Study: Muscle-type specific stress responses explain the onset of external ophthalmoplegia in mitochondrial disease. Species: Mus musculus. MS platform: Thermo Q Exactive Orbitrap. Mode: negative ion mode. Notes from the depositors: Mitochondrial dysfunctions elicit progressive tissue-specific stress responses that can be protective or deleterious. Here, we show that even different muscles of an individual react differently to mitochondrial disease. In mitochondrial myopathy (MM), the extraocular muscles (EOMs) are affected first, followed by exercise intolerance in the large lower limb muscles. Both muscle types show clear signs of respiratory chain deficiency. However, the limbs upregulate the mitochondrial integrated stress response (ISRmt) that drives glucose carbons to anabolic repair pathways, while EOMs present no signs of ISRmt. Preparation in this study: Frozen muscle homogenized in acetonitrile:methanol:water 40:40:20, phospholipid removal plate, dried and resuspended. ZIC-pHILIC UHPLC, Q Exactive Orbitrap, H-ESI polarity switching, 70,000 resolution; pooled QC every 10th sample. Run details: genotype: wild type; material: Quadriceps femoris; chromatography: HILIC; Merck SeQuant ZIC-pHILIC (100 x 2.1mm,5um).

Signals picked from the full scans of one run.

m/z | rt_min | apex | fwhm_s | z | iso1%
114.056 | 8.39 | 1.2e6 | 6 | - | -
101.025 | 8.39 | 2.1e5 | 10 | - | -
168.078 | 8.41 | 6.2e5 | 12 | - | -
276.854 | 8.43 | 4.2e5 | 13 | - | -
89.002 | 8.43 | 3.0e5 | 27 | - | -
262.904 | 8.45 | 3.7e5 | 8 | - | -
160.953 | 8.45 | 3.5e5 | 14 | - | -
163.061 | 8.45 | 3.0e5 | 9 | - | -
391.572 | 8.47 | 5.5e5 | 8 | - | -
103.041 | 8.47 | 3.3e5 | 24 | - | -
118.958 | 8.49 | 1.1e6 | 32 | - | -
116.072 | 8.53 | 8.0e5 | 9 | - | -
451.881 | 8.53 | 4.6e5 | 5 | - | -
389.881 | 8.53 | 3.9e5 | 8 | - | -
351.925 | 8.53 | 3.9e5 | 10 | - | -
60.997 | 8.55 | 1.9e6 | 9 | - | -
161.953 | 8.55 | 4.3e5 | 30 | - | -
784.154 | 8.55 | 3.0e5 | 8 | - | -
151.061 | 8.57 | 1.2e6 | 14 | - | -
135.030 | 8.59 | 1.9e6 | 13 | - | -
638.687 | 8.59 | 4.0e5 | 42 | - | -
299.865 | 8.59 | 1.9e5 | 9 | - | -
61.006 | 8.63 | 6.8e6 | 5 | - | -
80.917 | 8.63 | 2.9e5 | 10 | - | -
144.991 | 8.63 | 2.3e5 | 7 | - | -
60.988 | 8.65 | 1.8e6 | 10 | - | -
374.774 | 8.65 | 1.6e6 | 51 | - | -
60.021 | 8.65 | 4.3e5 | 45 | - | -
698.689 | 8.65 | 3.5e5 | 8 | - | -
59.014 | 8.67 | 2.7e6 | 27 | - | -
98.949 | 8.67 | 1.8e5 | 8 | - | -
78.919 | 8.69 | 5.7e5 | 15 | - | -
292.544 | 8.70 | 1.1e6 | 10 | - | -
586.097 | 8.70 | 9.8e5 | 8 | - | -
183.965 | 8.70 | 9.1e5 | 72 | - | -
199.909 | 8.70 | 4.4e5 | 29 | - | -
188.981 | 8.74 | 3.8e5 | 44 | - | -
60.981 | 8.76 | 3.4e6 | 8 | - | -
455.891 | 8.76 | 9.9e5 | 9 | - | -
400.816 | 8.76 | 7.7e5 | 33 | - | -
555.848 | 8.76 | 5.3e5 | 9 | - | -
218.914 | 8.76 | 4.1e5 | 43 | - | -
115.040 | 8.76 | 2.1e5 | 12 | - | -
60.980 | 8.78 | 8.5e6 | 20 | - | -
218.023 | 8.78 | 6.2e6 | 10 | 1 | 10
436.774 | 8.78 | 3.4e6 | 56 | - | -
273.989 | 8.78 | 2.1e6 | 9 | 1 | 15
355.935 | 8.78 | 1.9e6 | 10 | - | -
317.979 | 8.78 | 1.1e6 | 12 | - | -
498.774 | 8.78 | 1.0e6 | 34 | - | -
474.729 | 8.78 | 8.4e5 | 36 | - | -
357.933 | 8.78 | 4.2e5 | 5 | - | -
493.846 | 8.78 | 2.8e5 | 7 | - | -
512.685 | 8.80 | 4.7e5 | 42 | - | -
240.857 | 8.80 | 3.6e5 | 55 | - | -
340.814 | 8.80 | 3.5e5 | 14 | - | -
74.968 | 8.80 | 2.7e5 | 15 | - | -
141.974 | 8.82 | 1.3e6 | 75 | - | -
417.935 | 8.82 | 5.5e5 | 10 | - | -
117.963 | 8.82 | 4.1e5 | 33 | - | -
337.821 | 8.82 | 3.7e5 | 29 | - | -
162.954 | 8.82 | 3.6e5 | 41 | - | -
91.022 | 8.82 | 2.9e5 | 38 | - | -
292.828 | 8.84 | 1.9e6 | 49 | - | -
216.916 | 8.84 | 1.7e6 | 69 | - | -
536.730 | 8.84 | 1.4e6 | 36 | - | -
177.932 | 8.84 | 1.3e6 | 67 | - | -
438.772 | 8.84 | 1.3e6 | 43 | - | -
636.688 | 8.84 | 1.0e6 | 22 | - | -
430.740 | 8.84 | 5.0e5 | 13 | - | -
200.909 | 8.84 | 3.1e5 | 10 | - | -
254.872 | 8.86 | 1.6e6 | 60 | - | -
164.039 | 8.86 | 5.4e5 | 8 | - | -
256.870 | 8.86 | 4.8e5 | 36 | - | -
179.930 | 8.86 | 2.8e5 | 20 | - | -
200.904 | 8.88 | 2.0e6 | 70 | - | -
181.029 | 8.88 | 1.2e6 | 10 | - | -
200.981 | 8.88 | 1.0e6 | 10 | - | -
300.860 | 8.88 | 9.7e5 | 37 | - | -
300.937 | 8.88 | 5.1e5 | 8 | - | -
103.041 | 8.88 | 2.4e5 | 22 | - | -
338.816 | 8.90 | 2.0e6 | 57 | - | -
222.098 | 8.90 | 1.9e6 | 9 | - | -
118.958 | 8.90 | 1.7e6 | 53 | - | -
101.025 | 8.90 | 1.0e6 | 13 | - | -
360.862 | 8.90 | 6.9e5 | 35 | - | -
138.992 | 8.90 | 6.3e5 | 48 | - | -
346.119 | 8.90 | 5.8e5 | 9 | - | -
338.893 | 8.90 | 5.5e5 | 6 | - | -
220.119 | 8.90 | 4.6e5 | 9 | - | -
156.991 | 8.90 | 3.5e5 | 7 | - | -
59.014 | 8.92 | 2.5e6 | 10 | - | -
242.895 | 8.92 | 5.1e5 | 60 | - | -
180.007 | 8.92 | 2.5e5 | 6 | - | -
260.906 | 8.94 | 2.0e6 | 64 | - | -
59.025 | 8.94 | 6.0e5 | 20 | - | -
191.020 | 8.94 | 4.0e5 | 14 | - | -
336.818 | 8.96 | 6.4e6 | 62 | - | -
238.859 | 8.96 | 4.0e6 | 59 | - | -
538.728 | 8.96 | 7.1e5 | 34 | - | -
156.914 | 8.96 | 6.6e5 | 15 | - | -
88.041 | 8.96 | 6.2e5 | 63 | - | -
500.772 | 8.96 | 4.3e5 | 45 | - | -
60.968 | 8.96 | 4.1e5 | 37 | - | -
736.646 | 8.96 | 4.0e5 | 27 | - | -
298.862 | 8.98 | 3.9e6 | 62 | - | -
398.818 | 8.98 | 2.5e6 | 59 | - | -
294.826 | 8.98 | 6.8e5 | 28 | - | -
159.965 | 8.98 | 3.8e5 | 72 | - | -
600.730 | 8.98 | 3.7e5 | 34 | - | -
96.970 | 8.99 | 5.7e6 | 7 | - | -
161.953 | 8.99 | 5.9e5 | 23 | - | -
173.082 | 8.99 | 4.6e5 | 9 | - | -
60.995 | 9.01 | 5.8e6 | 5 | - | -
98.967 | 9.01 | 2.0e6 | 7 | - | -
135.030 | 9.03 | 1.5e6 | 12 | - | -
162.948 | 9.03 | 1.3e6 | 66 | - | -
237.865 | 9.03 | 6.5e5 | 34 | - | -
197.022 | 9.03 | 5.7e5 | 8 | - | -
574.686 | 9.03 | 5.7e5 | 38 | - | -
674.646 | 9.03 | 5.0e5 | 38 | - | -
167.021 | 9.05 | 2.5e6 | 9 | - | -
173.093 | 9.05 | 1.3e6 | 9 | - | -
119.002 | 9.07 | 1.1e6 | 69 | - | -
215.033 | 9.07 | 1.1e6 | 9 | - | -
245.043 | 9.07 | 8.5e5 | 9 | - | -
71.014 | 9.07 | 5.0e5 | 16 | - | -
448.706 | 9.07 | 4.8e5 | 16 | - | -
179.056 | 9.07 | 4.7e5 | 14 | - | -
217.030 | 9.07 | 4.3e5 | 8 | - | -
89.028 | 9.07 | 2.3e5 | 6 | - | -
113.952 | 9.09 | 2.4e6 | 9 | - | -
476.728 | 9.09 | 4.2e5 | 44 | - | -
59.997 | 9.09 | 3.1e5 | 8 | - | -
134.926 | 9.11 | 3.8e6 | 17 | - | -
174.879 | 9.11 | 1.0e6 | 15 | - | -
412.748 | 9.11 | 7.6e5 | 15 | - | -
115.976 | 9.11 | 5.4e5 | 70 | - | -
101.061 | 9.11 | 3.3e5 | 22 | - | -
112.896 | 9.13 | 3.5e5 | 9 | - | -
512.703 | 9.13 | 3.4e5 | 13 | - | -
90.936 | 9.15 | 5.0e6 | 15 | - | -
113.952 | 9.15 | 3.0e6 | 8 | - | -
136.923 | 9.15 | 1.5e6 | 16 | - | -
312.791 | 9.15 | 1.3e6 | 19 | - | -
274.835 | 9.15 | 1.0e6 | 17 | - | -
374.792 | 9.15 | 5.5e5 | 19 | - | -
472.750 | 9.15 | 5.4e5 | 16 | - | -
510.706 | 9.15 | 5.0e5 | 16 | - | -
348.768 | 9.15 | 4.9e5 | 13 | - | -
125.001 | 9.15 | 4.7e5 | 11 | - | -
486.680 | 9.15 | 3.7e5 | 9 | - | -
322.745 | 9.15 | 2.9e5 | 9 | - | -
208.858 | 9.15 | 2.4e5 | 6 | - | -
172.882 | 9.17 | 2.6e6 | 15 | - | -
110.899 | 9.17 | 2.2e6 | 12 | - | -
228.848 | 9.17 | 2.2e6 | 16 | - | -
310.794 | 9.17 | 2.1e6 | 16 | - | -
272.838 | 9.17 | 2.0e6 | 16 | - | -
92.933 | 9.17 | 1.6e6 | 14 | - | -
246.814 | 9.17 | 1.3e6 | 13 | - | -
230.846 | 9.17 | 1.1e6 | 17 | - | -
410.750 | 9.17 | 1.1e6 | 16 | - | -
115.949 | 9.17 | 9.9e5 | 13 | - | -
346.771 | 9.17 | 6.3e5 | 13 | - | -
384.727 | 9.17 | 5.8e5 | 13 | - | -
240.798 | 9.17 | 4.0e5 | 6 | - | -
302.781 | 9.17 | 4.0e5 | 13 | - | -
304.778 | 9.17 | 3.8e5 | 9 | - | -
610.665 | 9.17 | 3.1e5 | 12 | - | -
98.967 | 9.19 | 5.1e6 | 13 | - | -
108.902 | 9.19 | 3.5e6 | 12 | - | -
139.985 | 9.19 | 1.5e6 | 12 | - | -
248.811 | 9.19 | 9.4e5 | 13 | - | -
372.794 | 9.19 | 8.9e5 | 19 | - | -
165.041 | 9.19 | 4.9e5 | 20 | - | -
386.724 | 9.19 | 4.6e5 | 16 | - | -
314.789 | 9.19 | 3.5e5 | 15 | - | -
612.663 | 9.21 | 3.2e5 | 5 | - | -
190.892 | 9.21 | 3.2e5 | 11 | - | -
383.114 | 9.21 | 3.1e5 | 14 | - | -
59.014 | 9.23 | 2.4e6 | 13 | - | -
234.882 | 9.23 | 4.2e5 | 13 | - | -
144.991 | 9.23 | 4.2e5 | 29 | - | -
366.760 | 9.23 | 4.1e5 | 16 | - | -
299.865 | 9.25 | 3.0e5 | 12 | - | -
154.916 | 9.27 | 4.1e6 | 69 | - | -
376.772 | 9.27 | 6.3e5 | 8 | - | -
500.772 | 9.27 | 2.7e5 | 7 | - | -
598.731 | 9.29 | 7.7e5 | 8 | - | -
638.687 | 9.29 | 4.0e5 | 6 | - | -
102.056 | 9.29 | 3.9e5 | 15 | - | -
168.007 | 9.29 | 3.1e5 | 29 | - | -
72.970 | 9.31 | 2.6e6 | 75 | - | -
74.968 | 9.31 | 2.3e5 | 26 | - | -
172.926 | 9.31 | 2.1e5 | 12 | - | -
576.940 | 9.34 | 1.2e6 | 8 | - | -
514.939 | 9.34 | 7.5e5 | 10 | - | -
676.899 | 9.34 | 5.1e5 | 8 | - | -
62.013 | 9.34 | 4.3e5 | 45 | - | -
538.983 | 9.36 | 1.5e6 | 19 | - | -
377.028 | 9.38 | 5.2e6 | 16 | - | -
141.049 | 9.38 | 4.5e6 | 5 | - | -
439.028 | 9.38 | 4.2e6 | 17 | - | -
476.984 | 9.38 | 1.9e6 | 10 | 1 | 20
414.983 | 9.38 | 1.5e6 | 17 | - | -
717.109 | 9.38 | 9.8e5 | 13 | - | -
60.011 | 9.38 | 5.1e5 | 9 | - | -
75.009 | 9.38 | 4.7e5 | 15 | - | -
89.047 | 9.38 | 4.1e5 | 31 | - | -
227.202 | 9.38 | 4.0e5 | 12 | - | -
191.020 | 9.38 | 2.6e5 | 8 | - | -
59.014 | 9.40 | 2.5e6 | 17 | - | -
239.105 | 9.40 | 1.5e6 | 10 | - | -
141.550 | 9.40 | 7.4e5 | 5 | - | -
239.214 | 9.40 | 7.1e5 | 13 | - | -
359.017 | 9.40 | 5.8e5 | 15 | - | -
279.069 | 9.40 | 4.0e5 | 15 | - | -
277.071 | 9.42 | 5.9e6 | 15 | - | -
757.320 | 9.42 | 1.3e6 | 8 | 1 | 28
166.099 | 9.42 | 8.3e5 | 9 | - | -
719.109 | 9.42 | 5.2e5 | 10 | - | -
265.094 | 9.42 | 4.4e5 | 8 | - | -
141.049 | 9.44 | 4.8e6 | 7 | - | -
248.044 | 9.44 | 1.5e6 | 15 | - | -
195.125 | 9.44 | 9.8e5 | 15 | - | -
222.089 | 9.44 | 5.5e5 | 9 | - | -
57.468 | 9.44 | 3.9e5 | 9 | - | -
102.056 | 9.44 | 3.3e5 | 12 | - | -
617.152 | 9.46 | 3.7e6 | 12 | 1 | 24
240.112 | 9.46 | 3.6e6 | 12 | - | -
168.078 | 9.46 | 2.7e6 | 12 | - | -
795.276 | 9.46 | 1.8e6 | 10 | 1 | 36
555.150 | 9.46 | 7.8e5 | 10 | - | -
141.551 | 9.46 | 7.6e5 | 5 | - | -
125.001 | 9.46 | 7.0e5 | 9 | - | -
59.780 | 9.46 | 3.8e5 | 7 | - | -
290.088 | 9.46 | 2.4e5 | 9 | - | -
321.061 | 9.48 | 3.6e6 | 14 | 1 | 14
333.038 | 9.48 | 1.2e6 | 17 | - | -
440.031 | 9.48 | 5.9e5 | 16 | - | -
655.107 | 9.48 | 5.7e5 | 12 | - | -
755.067 | 9.48 | 5.2e5 | 13 | - | -
599.140 | 9.48 | 4.6e5 | 10 | - | -
435.115 | 9.48 | 4.5e5 | 9 | - | -
421.017 | 9.50 | 7.5e5 | 15 | - | -
441.026 | 9.50 | 7.1e5 | 17 | - | -
278.074 | 9.50 | 6.2e5 | 16 | - | -
540.982 | 9.50 | 3.9e5 | 6 | - | -
378.031 | 9.52 | 6.2e5 | 15 | - | -
308.099 | 9.52 | 5.3e5 | 7 | - | -
478.982 | 9.52 | 4.4e5 | 17 | - | -
60.981 | 9.54 | 5.8e6 | 6 | - | -
421.194 | 9.54 | 1.0e6 | 9 | - | -
274.177 | 9.54 | 8.5e5 | 9 | - | -
379.026 | 9.54 | 6.0e5 | 16 | - | -
397.159 | 9.54 | 4.1e5 | 8 | - | -
163.061 | 9.54 | 3.3e5 | 16 | - | -
256.993 | 9.56 | 4.5e5 | 8 | - | -
676.900 | 9.56 | 3.8e5 | 12 | - | -
294.949 | 9.56 | 3.5e5 | 10 | - | -
157.037 | 9.58 | 1.5e6 | 13 | - | -
72.009 | 9.58 | 7.2e5 | 15 | - | -
396.130 | 9.58 | 4.8e5 | 7 | - | -
614.898 | 9.58 | 4.6e5 | 6 | - | -
91.023 | 9.58 | 3.7e5 | 20 | - | -
89.003 | 9.58 | 2.5e5 | 20 | - | -
194.993 | 9.60 | 4.3e5 | 7 | - | -
59.997 | 9.60 | 3.6e5 | 26 | - | -
162.954 | 9.60 | 3.1e5 | 10 | - | -
493.832 | 9.60 | 2.8e5 | 7 | - | -
115.040 | 9.60 | 2.3e5 | 12 | - | -
181.072 | 9.61 | 1.8e6 | 15 | - | -
177.932 | 9.61 | 1.1e6 | 13 | - | -
300.130 | 9.61 | 8.8e5 | 7 | - | -
174.018 | 9.61 | 6.7e5 | 10 | - | -
355.920 | 9.61 | 4.5e5 | 9 | - | -
455.876 | 9.61 | 4.5e5 | 9 | - | -
474.729 | 9.61 | 4.0e5 | 12 | - | -
156.007 | 9.63 | 5.9e5 | 8 | - | -
393.876 | 9.63 | 5.1e5 | 10 | - | -
293.919 | 9.63 | 4.7e5 | 9 | - | -
129.019 | 9.63 | 3.2e5 | 17 | - | -
227.202 | 9.63 | 3.2e5 | 15 | - | -
85.030 | 9.63 | 2.2e5 | 7 | - | -
118.958 | 9.65 | 1.5e6 | 20 | - | -
218.007 | 9.65 | 1.3e6 | 10 | - | -
255.963 | 9.65 | 7.3e5 | 9 | - | -
498.774 | 9.65 | 7.0e5 | 12 | - | -
400.816 | 9.65 | 7.0e5 | 8 | - | -
436.774 | 9.67 | 2.1e6 | 13 | - | -
536.730 | 9.67 | 1.1e6 | 10 | - | -
97.984 | 9.67 | 8.3e5 | 20 | - | -
300.860 | 9.67 | 8.1e5 | 14 | - | -
294.826 | 9.67 | 5.4e5 | 10 | - | -
256.870 | 9.67 | 2.6e5 | 13 | - | -
336.818 | 9.69 | 5.3e6 | 14 | - | -
298.862 | 9.69 | 3.5e6 | 14 | - | -
260.906 | 9.69 | 1.7e6 | 15 | - | -
292.828 | 9.69 | 1.3e6 | 14 | - | -
254.872 | 9.69 | 1.3e6 | 13 | - | -
438.772 | 9.69 | 1.1e6 | 12 | - | -
636.688 | 9.69 | 6.1e5 | 9 | - | -
598.731 | 9.69 | 5.6e5 | 8 | - | -
211.973 | 9.69 | 4.9e5 | 9 | - | -
262.904 | 9.69 | 3.7e5 | 9 | - | -
360.862 | 9.69 | 3.6e5 | 14 | - | -
242.895 | 9.69 | 3.3e5 | 10 | - | -
103.041 | 9.69 | 3.1e5 | 8 | - | -
398.818 | 9.71 | 1.6e6 | 15 | - | -
338.816 | 9.71 | 1.4e6 | 12 | - | -
538.728 | 9.71 | 4.6e5 | 8 | - | -
195.051 | 9.71 | 3.4e5 | 15 | - | -
173.009 | 9.71 | 2.3e5 | 9 | - | -
60.010 | 9.73 | 1.5e6 | 7 | - | -
374.774 | 9.73 | 1.3e6 | 13 | - | -
376.772 | 9.73 | 4.7e5 | 6 | - | -
159.066 | 9.73 | 3.6e5 | 7 | - | -
298.115 | 9.75 | 9.0e5 | 8 | - | -
188.981 | 9.75 | 3.6e5 | 15 | - | -
59.014 | 9.77 | 2.7e6 | 6 | - | -
399.832 | 9.77 | 8.9e5 | 5 | - | -
261.920 | 9.79 | 3.9e6 | 7 | - | -
361.876 | 9.79 | 2.6e6 | 6 | - | -
461.832 | 9.79 | 9.8e5 | 5 | - | -
263.917 | 9.79 | 7.5e5 | 6 | - | -
317.886 | 9.79 | 7.1e5 | 5 | - | -
279.930 | 9.79 | 4.6e5 | 6 | - | -
89.047 | 9.79 | 2.5e5 | 19 | - | -
179.974 | 9.81 | 8.3e6 | 8 | - | -
323.920 | 9.81 | 1.4e6 | 7 | - | -
424.891 | 9.81 | 1.3e6 | 5 | - | -
165.041 | 9.81 | 1.1e6 | 9 | - | -
171.007 | 9.81 | 8.4e5 | 7 | - | -
505.915 | 9.81 | 5.4e5 | 7 | - | -
486.891 | 9.81 | 5.1e5 | 5 | - | -
79.957 | 9.83 | 3.0e6 | 5 | - | -
202.990 | 9.83 | 2.9e6 | 8 | - | -
449.949 | 9.83 | 2.6e6 | 8 | - | -
386.935 | 9.83 | 2.2e6 | 7 | - | -
318.096 | 9.83 | 1.3e6 | 8 | - | -
342.945 | 9.83 | 1.3e6 | 6 | - | -
205.953 | 9.83 | 1.1e6 | 15 | - | -
368.924 | 9.83 | 8.0e5 | 6 | - | -
574.964 | 9.85 | 1.8e6 | 8 | - | -
451.946 | 9.85 | 9.0e5 | 8 | - | -
381.110 | 9.85 | 7.4e5 | 6 | - | -
612.921 | 9.85 | 6.4e5 | 5 | - | -
191.020 | 9.85 | 3.9e5 | 26 | - | -
61.006 | 9.87 | 7.3e6 | 12 | - | -
126.012 | 9.87 | 3.7e6 | 7 | - | -
411.993 | 9.87 | 2.4e6 | 12 | - | -
787.041 | 9.87 | 1.3e6 | 8 | - | -
699.981 | 9.87 | 1.1e6 | 7 | - | -
576.961 | 9.87 | 5.9e5 | 5 | - | -
701.977 | 9.87 | 4.2e5 | 7 | - | -
124.002 | 9.89 | 2.6e6 | 7 | - | -
537.007 | 9.91 | 4.6e6 | 9 | 1 | 14
374.037 | 9.91 | 2.8e6 | 12 | - | -
123.970 | 9.91 | 2.6e6 | 6 | - | -
662.024 | 9.91 | 2.3e6 | 10 | - | -
160.950 | 9.91 | 9.7e5 | 5 | - | -
789.038 | 9.91 | 8.4e5 | 5 | - | -
664.021 | 9.91 | 7.3e5 | 10 | - | -
124.011 | 9.92 | 4.1e6 | 16 | - | -
543.041 | 9.92 | 3.4e6 | 10 | 1 | 16
124.045 | 9.92 | 2.4e6 | 9 | - | -
749.086 | 9.92 | 2.2e6 | 8 | - | -
418.027 | 9.92 | 1.6e6 | 12 | - | -
751.083 | 9.92 | 7.3e5 | 6 | - | -
130.051 | 9.92 | 6.8e5 | 9 | - | -
812.590 | 9.92 | 5.4e5 | 5 | - | -
683.667 | 9.92 | 5.1e5 | 20 | - | -
114.056 | 9.92 | 4.2e5 | 10 | - | -
55.452 | 9.92 | 3.9e5 | 8 | - | -
55.451 | 9.92 | 2.6e5 | 5 | - | -
624.068 | 9.94 | 4.1e6 | 10 | 1 | 18
293.012 | 9.94 | 1.0e6 | 12 | - | -
124.015 | 9.94 | 9.0e5 | 16 | - | -
60.010 | 9.94 | 8.1e5 | 6 | - | -
793.074 | 9.94 | 7.6e5 | 8 | - | -
79.957 | 9.96 | 6.5e6 | 8 | - | -
123.971 | 9.96 | 3.5e6 | 10 | - | -
668.057 | 9.96 | 2.3e6 | 9 | 1 | 21
61.005 | 9.98 | 6.2e6 | 6 | - | -
376.033 | 9.98 | 6.8e5 | 7 | - | -
630.123 | 10.00 | 5.6e6 | 7 | 1 | 17
83.495 | 10.00 | 5.3e6 | 15 | - | -
125.963 | 10.00 | 3.7e6 | 17 | - | -
755.140 | 10.00 | 2.4e6 | 6 | - | -
123.000 | 10.00 | 1.4e6 | 13 | - | -
250.020 | 10.00 | 7.9e5 | 16 | - | -
111.948 | 10.00 | 7.7e5 | 20 | - | -
165.019 | 10.00 | 7.2e5 | 9 | - | -
668.080 | 10.00 | 6.9e5 | 7 | - | -
757.138 | 10.00 | 4.2e5 | 5 | - | -
161.046 | 10.00 | 3.4e5 | 16 | - | -
505.106 | 10.02 | 7.8e6 | 8 | 1 | 19
93.973 | 10.02 | 3.6e6 | 14 | - | -
304.071 | 10.02 | 3.4e6 | 26 | - | -
